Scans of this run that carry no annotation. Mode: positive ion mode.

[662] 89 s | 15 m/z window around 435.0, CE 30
(64.8063,54)
(65.5187,63)
(70.5268,56)
(70.5806,60)
(79.0217,97)
(84.9601,100)
(84.9723,53)
(98.9843,66)
(99.2639,68)
(167.8622,64)
(214.4206,79)
(341.5840,75)

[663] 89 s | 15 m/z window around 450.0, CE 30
(51.9407,28)
(52.5418,27)
(71.0864,31)
(79.0218,30)
(82.4177,24)
(94.7516,25)
(100.0396,23)
(101.6582,25)
(113.6018,27)
(149.0234,100)
(167.0565,29)
(211.0307,25)
(232.4040,27)
(359.4446,25)

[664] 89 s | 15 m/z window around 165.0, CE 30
(55.9351,33)
(61.0113,35)
(72.9377,30)
(84.9602,100)
(86.0969,87)
(90.9481,47)
(102.9705,27)
(116.9663,27)
(123.9453,42)
(130.9816,32)
(132.9585,34)
(157.0105,100)
(158.9903,28)
(159.0138,40)

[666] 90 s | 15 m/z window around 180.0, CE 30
(55.9351,13)
(61.0114,31)
(72.9377,25)
(79.0218,46)
(90.9481,27)
(125.9609,15)
(132.9588,20)
(134.9560,59)
(150.9509,100)
(152.9665,62)
(163.9770,13)
(168.9614,57)
(173.0055,28)
(177.9562,14)

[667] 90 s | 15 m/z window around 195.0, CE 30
(86.0969,100)
(87.1000,6)
(89.0602,2)
(132.1018,58)
(133.1053,5)
(143.1177,31)
(144.1216,3)
(150.9512,2)
(168.9741,3)
(174.9851,3)
(184.9691,3)
(185.0059,2)
(188.9999,2)
(189.1235,3)

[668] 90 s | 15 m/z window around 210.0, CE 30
(55.9351,47)
(61.0114,62)
(62.0191,41)
(72.9377,42)
(90.9482,57)
(141.0003,24)
(150.9509,49)
(157.0105,100)
(168.9616,27)
(180.9614,46)
(196.9334,38)
(201.9224,23)
(202.9637,25)
(203.0164,38)

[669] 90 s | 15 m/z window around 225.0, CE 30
(58.0658,16)
(84.9602,29)
(93.0702,26)
(95.0494,18)
(141.0002,15)
(159.0142,18)
(165.0542,22)
(192.9621,38)
(196.9328,30)
(208.8831,14)
(222.1125,16)
(222.9601,15)
(224.1278,57)
(224.9271,100)

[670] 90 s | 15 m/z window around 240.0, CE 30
(51.9408,11)
(55.9352,15)
(72.9377,16)
(84.9601,17)
(89.0602,12)
(180.8879,13)
(180.9838,12)
(208.8831,35)
(215.9016,12)
(218.8682,14)
(224.8987,12)
(224.9274,41)
(226.8934,100)
(236.8783,12)

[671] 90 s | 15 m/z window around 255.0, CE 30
(51.9407,27)
(55.9351,32)
(72.9378,29)
(90.9482,27)
(134.9560,35)
(150.9508,54)
(152.9663,39)
(168.9615,26)
(178.9457,63)
(196.9563,100)
(208.8830,33)
(218.8683,36)
(224.9267,25)
(253.8800,28)

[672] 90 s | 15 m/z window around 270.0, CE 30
(51.9407,29)
(55.9351,24)
(57.0707,15)
(72.9377,14)
(122.0713,100)
(144.0475,23)
(208.8827,24)
(215.9014,16)
(218.8682,54)
(219.8739,19)
(226.8933,42)
(236.8782,30)
(253.8808,15)
(264.9129,22)

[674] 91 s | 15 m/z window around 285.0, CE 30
(51.9407,26)
(55.9351,22)
(89.0603,23)
(110.0714,61)
(123.0792,83)
(124.0870,100)
(208.8830,28)
(218.8683,49)
(224.9272,41)
(226.8935,42)
(254.8881,20)
(274.9090,39)
(283.2631,26)
(284.9304,24)

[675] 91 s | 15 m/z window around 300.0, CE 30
(51.9407,35)
(149.0233,24)
(208.8834,54)
(215.9019,23)
(218.8685,95)
(219.8740,37)
(220.8837,33)
(224.9272,28)
(225.8856,34)
(226.8935,100)
(236.8775,58)
(254.8882,62)
(268.9043,40)
(274.9094,35)

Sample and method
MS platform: Thermo Q Exactive Orbitrap
Study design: Affinity purification of His-tagged E. coli essential enzymes and transcription factors overexpressed in E. coli, followed by LC-MS of co-purified endogenous small molecule ligands. Each bait protein was pulled down from cells grown in terrific broth, with standard mixes run for compound identification.
Method: positive ion mode, C18 reversed phase
Run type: standard
Material: small molecule standard mixes
Sample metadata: chromatography: Reversed phase; Thermo Hypersil GOLD aQ C18 (100 x 2.1mm,1.9um); sample source: standards (STD)
Data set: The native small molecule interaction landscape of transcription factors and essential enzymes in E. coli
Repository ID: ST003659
